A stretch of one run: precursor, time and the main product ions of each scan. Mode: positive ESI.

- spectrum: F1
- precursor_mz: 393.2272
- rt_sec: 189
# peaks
[114.0916 22.3]
[120.0825 9.3]
[128.1078 100.0]
[129.1055 10.2]
[136.0765 8.2]
[149.0256 6.3]
[150.0954 12.7]
[212.1304 9.9]
[216.1249 21.8]
[217.1295 6.4]
[229.1511 6.3]
[230.1397 16.5]
[273.1831 7.2]
[309.1837 8.8]
END

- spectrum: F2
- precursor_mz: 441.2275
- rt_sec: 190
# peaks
[110.0728 27.0]
[120.0817 68.9]
[136.0763 35.1]
[164.1075 72.5]
[166.0876 21.7]
[194.1180 31.4]
[212.1293 48.0]
[229.1554 22.5]
[230.1409 100.0]
[231.1468 28.8]
[292.1176 24.7]
[309.1276 22.1]
[357.1828 74.4]
[358.1886 40.1]
END

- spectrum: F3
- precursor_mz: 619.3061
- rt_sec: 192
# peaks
[187.1142 72.5]
[203.1054 61.9]
[213.1237 62.5]
[215.1425 93.8]
[240.1116 75.7]
[270.1127 65.0]
[286.1422 88.1]
[331.2060 61.3]
[457.2595 64.4]
[486.2217 71.9]
[579.2996 80.6]
[612.3059 76.2]
[617.3039 65.6]
[619.3062 100.0]
END

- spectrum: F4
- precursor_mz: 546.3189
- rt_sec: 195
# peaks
[101.0692 18.5]
[102.0563 20.4]
[120.0825 27.3]
[129.1024 27.1]
[132.1041 20.5]
[145.0984 27.4]
[173.0914 100.0]
[173.1271 31.5]
[185.0960 17.9]
[187.1456 17.9]
[215.1420 20.0]
[243.1389 33.3]
[302.1388 56.3]
[381.2133 17.8]
END

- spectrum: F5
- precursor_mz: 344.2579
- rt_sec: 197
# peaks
[120.0815 100.0]
[129.1031 45.4]
[155.0880 30.9]
[156.1232 49.2]
[157.1003 45.8]
[173.1298 33.6]
[180.0101 29.4]
[183.1133 61.1]
[199.0434 40.1]
[204.0879 28.6]
[218.1327 32.8]
[228.1118 33.2]
[236.1040 35.9]
[244.1157 32.4]
END

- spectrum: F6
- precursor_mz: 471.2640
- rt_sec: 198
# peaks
[118.0878 18.6]
[120.0799 13.4]
[136.0776 100.0]
[183.1489 14.3]
[229.1562 19.8]
[246.1382 16.3]
[317.1938 16.1]
[317.6956 16.2]
[331.1935 14.3]
[331.6929 13.5]
[389.7300 47.2]
[390.2286 16.4]
[439.2693 18.2]
[451.2299 14.2]
END

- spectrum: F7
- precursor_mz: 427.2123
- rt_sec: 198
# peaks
[113.0713 24.0]
[114.0926 100.0]
[120.0810 53.2]
[129.1033 23.1]
[136.0742 24.4]
[138.0718 24.8]
[138.0928 22.9]
[166.0856 37.1]
[173.1335 30.5]
[208.1001 34.7]
[216.1264 36.0]
[229.1575 66.2]
[265.1553 22.0]
[286.1807 24.2]
END

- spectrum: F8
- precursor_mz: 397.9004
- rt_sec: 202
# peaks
[120.0816 100.0]
[143.1190 24.0]
[155.0829 24.3]
[159.0918 31.4]
[167.0893 20.3]
[189.1266 24.8]
[201.1252 26.5]
[211.1492 23.8]
[229.1579 87.7]
[230.1625 21.1]
[231.1160 25.5]
[241.0886 21.3]
[316.1769 23.0]
[335.6738 20.6]
END

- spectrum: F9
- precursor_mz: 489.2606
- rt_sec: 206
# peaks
[110.0741 23.4]
[120.0800 32.2]
[127.0868 25.8]
[129.1063 37.8]
[136.0763 31.0]
[141.1074 21.8]
[143.1134 26.2]
[201.1252 100.0]
[217.1387 39.2]
[229.1163 22.2]
[246.1473 27.7]
[320.1512 23.6]
[341.1299 29.1]
[450.2874 27.0]
END

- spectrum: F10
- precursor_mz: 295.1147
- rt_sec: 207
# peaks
[120.0817 100.0]
[131.0518 23.1]
[136.0758 23.1]
[151.1429 18.4]
[152.9539 19.4]
[158.9333 28.1]
[159.0964 20.4]
[186.0763 16.9]
[204.0301 17.4]
[206.0277 21.9]
[225.0561 27.1]
[244.0970 16.9]
[251.9071 18.4]
[266.1304 17.4]
END

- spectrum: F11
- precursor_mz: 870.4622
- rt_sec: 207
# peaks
[398.1748 27.2]
[416.2635 34.9]
[610.3376 24.4]
[622.2908 25.3]
[628.3401 100.0]
[629.3390 66.7]
[630.3260 28.2]
[640.3055 25.6]
[679.8306 25.3]
[721.3376 23.7]
[739.3655 29.2]
[851.4510 23.7]
[851.9563 25.3]
[870.4604 46.1]
END

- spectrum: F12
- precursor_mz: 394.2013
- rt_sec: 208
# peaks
[120.0808 52.3]
[129.1026 11.6]
[130.0649 14.1]
[141.1044 20.7]
[142.1092 10.2]
[156.1020 36.6]
[166.0861 12.9]
[176.0904 9.4]
[183.1157 11.2]
[184.0961 12.1]
[201.1256 100.0]
[235.1127 14.5]
[268.1537 9.6]
[324.1249 16.2]
END

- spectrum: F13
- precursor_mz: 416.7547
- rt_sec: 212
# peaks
[115.0864 32.0]
[118.0891 34.8]
[120.0819 100.0]
[129.1005 46.7]
[167.0882 38.9]
[185.0934 32.3]
[185.1734 33.9]
[215.1403 32.9]
[229.1620 41.4]
[236.1468 45.8]
[294.1842 74.6]
[323.0974 36.4]
[356.2758 35.4]
[388.1818 43.6]
END

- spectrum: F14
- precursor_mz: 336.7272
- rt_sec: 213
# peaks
[120.0823 100.0]
[132.1028 52.4]
[143.1200 39.5]
[152.1084 41.1]
[169.1097 50.3]
[225.0830 40.6]
[245.0744 40.6]
[285.1229 40.6]
[294.9120 38.9]
[299.2260 75.7]
[312.9093 51.4]
[313.9246 39.5]
[314.1479 40.0]
[327.2182 64.8]
END

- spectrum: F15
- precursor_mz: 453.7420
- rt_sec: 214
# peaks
[110.0694 58.3]
[199.1080 55.4]
[202.0836 56.5]
[215.1382 76.2]
[229.1582 57.1]
[230.0831 100.0]
[256.1258 61.3]
[277.1202 54.2]
[281.1245 54.8]
[314.1595 64.3]
[354.1753 70.2]
[440.1892 51.8]
[447.7134 56.0]
[451.2430 56.0]
END

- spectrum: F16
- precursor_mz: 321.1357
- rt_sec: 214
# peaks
[107.0544 40.6]
[120.0800 100.0]
[126.0919 40.0]
[195.0791 38.3]
[222.0580 38.9]
[227.0699 47.4]
[240.1271 38.3]
[258.1107 52.0]
[260.1065 37.7]
[263.8972 41.1]
[272.0722 37.7]
[275.8968 42.8]
[291.9108 44.0]
[296.9169 41.7]
END

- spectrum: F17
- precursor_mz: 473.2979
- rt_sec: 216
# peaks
[115.0854 41.5]
[120.0830 100.0]
[130.0664 41.1]
[136.0768 83.1]
[181.0610 53.1]
[183.1143 34.4]
[229.1562 48.7]
[245.1851 39.3]
[260.0327 34.8]
[321.1356 35.7]
[337.1521 37.9]
[350.1827 36.2]
[439.2145 35.7]
[460.1696 35.7]
END

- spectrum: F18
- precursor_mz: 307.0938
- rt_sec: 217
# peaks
[129.1043 19.9]
[130.0652 100.0]
[144.0493 11.0]
[159.0911 18.6]
[176.0561 11.5]
[230.0969 11.6]
[231.0580 12.2]
[250.0425 21.1]
[252.0683 18.6]
[252.1757 11.6]
[263.0305 11.2]
[268.0559 12.6]
[296.0555 19.3]
[304.0963 12.6]
END

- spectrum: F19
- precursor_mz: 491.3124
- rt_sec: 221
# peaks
[120.0836 62.1]
[132.1032 48.9]
[201.1276 65.9]
[203.1396 100.0]
[229.1176 73.6]
[275.1370 43.9]
[284.1258 70.9]
[297.2149 41.7]
[379.7802 43.4]
[396.1547 51.7]
[397.2100 50.5]
[402.1532 42.8]
[468.3677 65.9]
[469.3631 45.6]
END

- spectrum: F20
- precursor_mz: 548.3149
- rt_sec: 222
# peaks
[120.0815 52.1]
[159.0897 63.1]
[200.1850 55.0]
[229.1565 100.0]
[230.1211 64.3]
[304.1640 52.6]
[323.1819 49.7]
[334.1906 49.7]
[342.1861 49.7]
[393.2054 49.1]
[416.7347 53.2]
[511.2953 53.2]
[540.6176 53.2]
[546.1912 52.1]
END

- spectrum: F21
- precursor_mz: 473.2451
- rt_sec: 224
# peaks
[120.0813 36.1]
[129.1019 23.0]
[169.1334 34.3]
[195.0763 17.2]
[201.1268 100.0]
[215.1414 79.0]
[216.1402 17.6]
[229.1218 34.1]
[229.1572 26.8]
[231.1181 21.9]
[245.1301 19.5]
[348.1597 17.0]
[362.1727 21.9]
[366.6886 21.0]
END

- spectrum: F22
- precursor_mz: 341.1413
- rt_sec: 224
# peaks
[130.0658 100.0]
[132.0791 27.0]
[136.0772 21.4]
[159.0922 26.7]
[180.1116 21.4]
[188.0724 25.8]
[201.0935 42.7]
[247.1037 23.7]
[264.9564 26.1]
[267.9549 21.4]
[279.9045 28.5]
[286.1019 21.4]
[304.8082 23.7]
[315.1777 22.5]
END

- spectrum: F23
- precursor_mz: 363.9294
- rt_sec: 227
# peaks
[127.0516 100.0]
[171.0849 65.1]
[191.1161 84.9]
[273.1128 80.2]
[281.8625 64.2]
[284.1827 67.9]
[286.1353 64.2]
[291.8632 63.2]
[293.1465 68.8]
[303.1808 87.7]
[311.1754 63.2]
[320.9125 67.9]
[338.9122 68.8]
[350.6671 67.0]
END

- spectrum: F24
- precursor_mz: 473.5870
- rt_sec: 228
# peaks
[120.0820 54.6]
[132.1011 14.5]
[142.1293 12.6]
[159.0923 15.8]
[162.0940 100.0]
[166.0866 14.5]
[264.1237 16.7]
[313.1576 36.1]
[314.1613 18.9]
[355.1683 83.7]
[356.1711 26.3]
[362.1716 13.6]
[425.2199 13.4]
[457.2081 16.8]
END

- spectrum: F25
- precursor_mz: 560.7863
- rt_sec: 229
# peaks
[132.1026 45.3]
[215.1419 28.2]
[223.1114 50.9]
[231.1710 60.6]
[243.1369 28.8]
[251.1040 26.5]
[252.1050 29.1]
[270.1094 25.6]
[363.1834 24.4]
[380.1476 100.0]
[398.1739 48.5]
[408.7010 24.1]
[498.4925 31.2]
[499.2358 36.2]
END

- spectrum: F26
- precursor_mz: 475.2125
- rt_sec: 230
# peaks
[120.0819 68.0]
[129.1043 24.5]
[130.0638 12.9]
[134.1006 16.0]
[136.0780 13.6]
[144.0812 13.2]
[162.0939 100.0]
[163.0932 12.4]
[230.1069 13.3]
[244.1102 11.5]
[264.1316 12.4]
[313.1617 14.4]
[364.1962 12.0]
[378.2107 16.3]
END

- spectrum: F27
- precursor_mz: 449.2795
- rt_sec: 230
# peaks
[120.0831 55.3]
[143.1208 64.3]
[187.0903 39.6]
[205.0990 43.1]
[301.0809 32.2]
[302.1487 100.0]
[314.9043 30.6]
[319.1566 33.3]
[326.7926 32.9]
[336.1005 30.2]
[340.1590 32.2]
[341.0846 32.5]
[341.7907 32.9]
[351.1517 31.4]
END

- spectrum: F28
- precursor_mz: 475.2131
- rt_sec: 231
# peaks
[120.0815 100.0]
[130.0636 50.5]
[130.0830 32.3]
[134.0957 33.2]
[162.0937 45.3]
[171.1162 40.2]
[326.1525 49.1]
[326.6586 36.9]
[368.1804 43.9]
[380.2185 34.1]
[391.1739 34.6]
[403.9712 32.3]
[405.1240 32.3]
[468.7261 32.3]
END

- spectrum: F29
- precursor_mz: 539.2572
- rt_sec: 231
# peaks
[201.1238 25.0]
[249.1291 20.0]
[258.1491 25.7]
[263.1438 100.0]
[286.1387 24.8]
[297.1546 22.8]
[442.4878 52.6]
[451.4909 46.7]
[453.2645 33.0]
[454.2433 23.5]
[466.7376 20.0]
[480.4805 40.6]
[498.4960 57.2]
[507.5029 39.9]
END

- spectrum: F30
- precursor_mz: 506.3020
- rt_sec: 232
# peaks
[120.0829 21.5]
[121.0837 11.0]
[130.0717 10.0]
[155.1185 16.8]
[166.0868 10.4]
[183.1141 30.3]
[200.1413 100.0]
[201.1260 17.0]
[201.1460 16.2]
[228.1341 19.0]
[229.1261 16.6]
[279.1736 14.0]
[282.1816 22.7]
[341.2202 10.1]
END

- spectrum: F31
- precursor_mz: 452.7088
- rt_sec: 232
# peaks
[115.0544 43.6]
[120.0820 68.3]
[132.0805 52.1]
[136.0756 64.0]
[146.1229 64.0]
[159.0924 50.5]
[170.0607 57.0]
[269.1355 54.3]
[344.4117 43.6]
[365.3257 40.9]
[381.4186 41.4]
[389.7110 39.8]
[413.2797 43.6]
[414.8679 100.0]
END

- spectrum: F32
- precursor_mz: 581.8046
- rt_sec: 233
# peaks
[132.0823 66.9]
[159.0954 69.9]
[171.1110 55.2]
[229.1526 84.0]
[246.1253 99.4]
[260.2082 55.2]
[274.1199 100.0]
[276.1414 93.8]
[286.1093 72.4]
[352.1612 81.6]
[353.1750 52.1]
[403.1653 85.9]
[460.3154 51.5]
[467.1763 49.7]
END

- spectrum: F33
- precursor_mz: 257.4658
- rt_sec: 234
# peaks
[101.9482 40.4]
[103.9595 42.8]
[122.9671 40.4]
[140.1021 42.8]
[183.9054 47.0]
[197.9163 46.4]
[200.9330 58.4]
[208.9374 45.2]
[218.9436 100.0]
[221.0981 46.4]
[234.9385 90.4]
[236.9531 97.0]
[242.9324 40.4]
[246.0942 43.4]
END

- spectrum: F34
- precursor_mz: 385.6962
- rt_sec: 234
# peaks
[120.0799 35.2]
[254.8978 31.2]
[260.1451 32.4]
[263.0614 28.9]
[270.9257 29.2]
[298.1528 48.6]
[313.1550 46.6]
[323.1475 30.0]
[330.0856 34.0]
[336.1639 100.0]
[351.8980 30.8]
[360.8471 30.4]
[372.6696 39.5]
[375.1634 30.4]
END

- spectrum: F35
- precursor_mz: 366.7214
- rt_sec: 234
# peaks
[118.0874 100.0]
[120.0814 74.9]
[132.1058 40.7]
[143.1236 36.0]
[157.0995 48.8]
[171.1149 49.3]
[204.0642 40.3]
[211.9573 33.2]
[232.7370 39.8]
[280.7743 34.1]
[327.1489 33.2]
[329.2653 36.5]
[330.1326 35.1]
[333.6786 33.2]
END

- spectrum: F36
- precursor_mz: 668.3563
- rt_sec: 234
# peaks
[229.1521 43.5]
[242.1540 49.2]
[263.1411 85.0]
[270.1459 100.0]
[277.1610 53.9]
[279.1771 57.0]
[326.1732 80.3]
[329.1823 57.5]
[341.2267 43.0]
[383.2281 50.8]
[388.1528 39.9]
[390.1923 49.7]
[476.1882 40.9]
[477.8443 40.4]
END

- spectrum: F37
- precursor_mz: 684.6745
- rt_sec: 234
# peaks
[120.0821 38.6]
[166.0894 100.0]
[201.1249 58.5]
[213.1295 40.9]
[229.1691 56.2]
[266.1596 40.9]
[367.1729 40.9]
[500.2581 43.3]
[567.8134 38.6]
[580.2584 40.9]
[597.3778 39.2]
[601.3216 39.2]
[620.3545 42.1]
[670.2697 58.5]
END

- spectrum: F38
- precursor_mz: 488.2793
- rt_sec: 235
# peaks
[120.0835 66.3]
[132.1012 37.7]
[141.0655 47.9]
[159.0800 55.1]
[201.1265 57.1]
[229.1179 100.0]
[257.1888 45.4]
[264.1439 43.4]
[307.1685 38.3]
[312.9192 51.5]
[345.8907 45.4]
[391.1700 44.4]
[456.7052 45.4]
[464.7233 37.7]
END

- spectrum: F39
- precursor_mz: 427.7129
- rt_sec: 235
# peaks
[120.0830 100.0]
[166.0872 63.2]
[170.0608 53.5]
[183.1639 44.8]
[233.1711 78.2]
[312.1485 74.7]
[326.1561 53.5]
[337.6530 44.3]
[350.1231 45.4]
[368.1155 43.7]
[392.1794 84.5]
[392.2062 46.0]
[392.6892 59.2]
[427.7139 99.4]
END

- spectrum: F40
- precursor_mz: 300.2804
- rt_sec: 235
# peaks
[111.0739 27.0]
[113.0628 24.2]
[113.1094 24.2]
[120.0826 24.2]
[130.0614 28.1]
[140.1433 100.0]
[162.0445 25.0]
[215.1244 25.4]
[228.9030 27.0]
[234.1052 27.0]
[238.0622 24.6]
[240.9388 30.5]
[263.7268 30.9]
[269.9230 25.4]
END

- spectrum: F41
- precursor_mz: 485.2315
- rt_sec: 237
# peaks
[120.0803 100.0]
[128.1067 44.3]
[159.0948 52.2]
[201.1233 56.7]
[229.1564 59.7]
[231.0943 50.2]
[259.1958 35.3]
[294.8971 62.2]
[321.1543 43.3]
[352.6862 44.3]
[380.6960 35.8]
[400.8850 35.8]
[422.0003 37.3]
[431.1170 45.3]
END

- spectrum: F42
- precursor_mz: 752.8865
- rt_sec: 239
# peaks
[116.0771 13.0]
[120.0843 12.3]
[229.1557 100.0]
[230.1622 28.4]
[279.1812 12.8]
[482.3005 16.9]
[581.2465 12.3]
[593.6964 12.8]
[600.3119 14.4]
[600.7974 12.8]
[630.4079 12.7]
[691.3730 12.0]
[699.2448 13.9]
[750.4128 17.9]
END

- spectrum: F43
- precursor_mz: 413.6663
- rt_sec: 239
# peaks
[229.1216 69.3]
[234.1205 52.9]
[278.1393 50.3]
[280.1643 48.4]
[288.8991 47.7]
[322.2251 47.1]
[335.1380 75.1]
[340.0893 51.0]
[341.1434 68.6]
[350.1455 51.6]
[350.9205 49.7]
[352.8824 100.0]
[370.8853 92.1]
[388.9047 48.4]
END

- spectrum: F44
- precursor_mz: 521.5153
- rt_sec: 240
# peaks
[121.0830 29.1]
[132.1019 39.7]
[227.1779 28.6]
[229.1577 32.1]
[263.1403 100.0]
[264.1454 37.2]
[307.2034 29.5]
[353.6624 31.6]
[384.9287 27.8]
[404.4874 31.6]
[424.4815 30.3]
[431.7536 29.5]
[498.5049 67.5]
[498.7947 31.2]
END

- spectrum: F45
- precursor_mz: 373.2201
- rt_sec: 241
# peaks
[130.0678 86.7]
[138.9947 58.6]
[159.0951 72.7]
[200.9432 59.4]
[255.1425 77.3]
[272.1823 100.0]
[273.1787 75.8]
[298.1459 72.7]
[315.1656 57.8]
[337.9090 59.4]
[354.8945 70.3]
[357.1291 61.7]
[359.6723 63.3]
[362.1412 57.8]
END

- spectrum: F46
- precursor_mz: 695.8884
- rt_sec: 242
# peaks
[129.1025 76.7]
[183.0777 48.5]
[258.1131 100.0]
[265.1615 76.2]
[329.1808 43.2]
[357.1836 42.7]
[358.1827 36.9]
[393.2570 42.7]
[394.2585 49.5]
[404.1992 33.5]
[428.2127 72.3]
[500.8815 36.9]
[527.2971 63.1]
[663.4258 33.0]
END

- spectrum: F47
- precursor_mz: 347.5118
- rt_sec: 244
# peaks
[130.0701 48.3]
[131.0678 43.5]
[159.1080 100.0]
[166.0926 43.5]
[170.0634 50.3]
[177.1378 51.0]
[225.9018 46.9]
[230.9267 59.9]
[250.9478 42.8]
[256.0939 48.3]
[271.7932 46.9]
[291.0885 47.6]
[298.1302 49.7]
[313.1515 44.9]
END

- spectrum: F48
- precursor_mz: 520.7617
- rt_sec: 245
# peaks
[126.0539 56.5]
[159.0945 55.0]
[215.1334 100.0]
[297.1257 67.9]
[401.0803 55.7]
[404.4938 54.2]
[424.4690 51.9]
[434.1596 61.1]
[452.4916 52.7]
[460.2293 62.6]
[462.7433 67.2]
[470.5419 61.8]
[474.1882 55.7]
[507.5101 78.6]
END

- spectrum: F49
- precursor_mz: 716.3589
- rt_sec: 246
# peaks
[120.0831 73.4]
[183.0777 52.3]
[229.1151 79.7]
[240.0993 53.9]
[276.1331 71.1]
[301.1694 55.5]
[318.1514 100.0]
[340.2728 53.9]
[354.1561 53.9]
[558.4576 57.0]
[632.3132 88.3]
[633.9257 68.0]
[659.2683 60.9]
[679.6593 62.5]
END

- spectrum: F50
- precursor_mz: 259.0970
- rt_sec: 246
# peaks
[106.9637 28.8]
[133.9810 29.6]
[152.0201 32.0]
[157.1220 33.2]
[200.9286 100.0]
[209.9311 32.8]
[216.9350 50.8]
[218.9380 41.6]
[230.9284 32.8]
[234.9397 44.8]
[236.9488 95.2]
[237.9372 37.2]
[252.9441 39.2]
[254.9611 59.6]
END

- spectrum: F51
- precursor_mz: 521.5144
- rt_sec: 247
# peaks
[120.0808 100.0]
[121.0754 20.2]
[159.0915 20.8]
[186.0899 20.2]
[384.6866 20.8]
[396.1917 20.2]
[401.0405 20.2]
[424.4767 22.5]
[480.4850 19.9]
[498.4995 29.7]
[507.5087 37.7]
[513.2697 31.8]
[513.7662 26.4]
[519.2553 21.7]
END

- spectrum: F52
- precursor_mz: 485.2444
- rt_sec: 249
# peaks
[272.1280 12.3]
[307.9748 11.0]
[349.1523 41.1]
[357.1968 11.0]
[372.1581 27.9]
[372.6721 12.4]
[405.6890 22.6]
[408.9868 11.2]
[423.1581 12.4]
[428.7032 82.3]
[429.2019 18.0]
[470.2276 14.9]
[470.7405 12.7]
[485.2451 100.0]
END

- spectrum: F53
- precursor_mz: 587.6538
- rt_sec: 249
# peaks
[166.0875 46.3]
[197.0968 100.0]
[216.0976 46.3]
[250.1004 43.6]
[329.1512 91.9]
[411.8453 47.0]
[437.7541 45.6]
[442.2444 48.3]
[453.7541 47.0]
[465.2110 45.6]
[466.4496 46.3]
[480.2174 46.3]
[506.2765 44.3]
[522.8250 44.3]
END

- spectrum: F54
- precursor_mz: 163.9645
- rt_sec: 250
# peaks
[88.9530 57.5]
[97.9587 93.6]
[106.9625 71.7]
[115.9695 31.8]
[120.9456 32.6]
[121.0283 52.8]
[121.0984 32.6]
[124.9761 64.0]
[125.9712 42.1]
[133.9785 100.0]
[134.9779 29.2]
[136.9446 34.8]
[142.9876 46.8]
[145.0495 28.8]
END

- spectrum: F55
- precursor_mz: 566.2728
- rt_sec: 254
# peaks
[120.0808 32.1]
[128.1067 36.8]
[187.1475 30.6]
[351.8831 32.5]
[355.0485 29.7]
[390.2141 31.6]
[435.2094 30.6]
[450.4956 30.2]
[506.2510 100.0]
[506.7498 80.9]
[509.7214 29.7]
[519.2508 34.0]
[548.2530 29.7]
[549.8094 33.5]
END

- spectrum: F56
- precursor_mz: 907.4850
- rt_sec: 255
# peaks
[358.2432 33.0]
[392.1349 32.5]
[558.2930 36.9]
[607.7640 33.5]
[614.3356 35.5]
[745.4323 42.4]
[746.4412 47.8]
[758.4310 41.9]
[787.4532 35.0]
[788.4371 61.1]
[789.4736 41.9]
[853.4587 33.5]
[871.4615 46.8]
[907.4826 100.0]
END

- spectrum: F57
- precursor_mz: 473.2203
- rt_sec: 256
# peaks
[120.0825 42.2]
[183.0912 48.9]
[328.2477 25.5]
[347.6519 45.8]
[348.6697 25.5]
[356.6536 61.7]
[357.1600 28.4]
[365.4284 25.2]
[384.6749 38.3]
[404.1966 62.7]
[404.6996 38.3]
[413.1966 100.0]
[413.7064 72.4]
[414.6949 27.0]
END

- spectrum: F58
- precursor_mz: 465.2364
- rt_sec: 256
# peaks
[292.8977 82.5]
[297.1673 72.5]
[310.9129 58.3]
[318.6696 60.8]
[320.8797 65.8]
[328.3775 54.2]
[337.8907 59.2]
[370.8858 63.3]
[375.9849 59.2]
[387.1497 60.0]
[388.8966 100.0]
[407.8262 57.5]
[411.9948 79.2]
[413.6649 59.2]
END

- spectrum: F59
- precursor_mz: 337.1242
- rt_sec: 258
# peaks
[120.0819 100.0]
[160.9342 50.9]
[231.9240 51.5]
[243.0441 39.8]
[250.9446 43.3]
[260.9900 46.8]
[269.9230 40.4]
[278.8963 40.9]
[287.8886 39.2]
[292.9045 43.3]
[302.9417 40.9]
[303.1253 41.5]
[308.9255 57.9]
[312.9343 60.3]
END

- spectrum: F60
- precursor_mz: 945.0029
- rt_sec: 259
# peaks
[123.9401 63.3]
[202.1214 61.2]
[229.1530 62.3]
[319.1423 49.0]
[337.2728 50.0]
[369.2275 60.2]
[458.2589 48.0]
[680.4586 49.0]
[751.9283 60.2]
[765.1270 49.0]
[805.2030 49.0]
[839.5646 59.2]
[921.2045 57.1]
[945.0074 100.0]
END

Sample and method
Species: Homo sapiens
Mass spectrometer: maXis
This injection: extract: ethyl acetate then methanol; material: sputum; clinical group: cystic fibrosis; method: Bruker maXis qTOF, positive mode, LC-MS/MS
Dataset: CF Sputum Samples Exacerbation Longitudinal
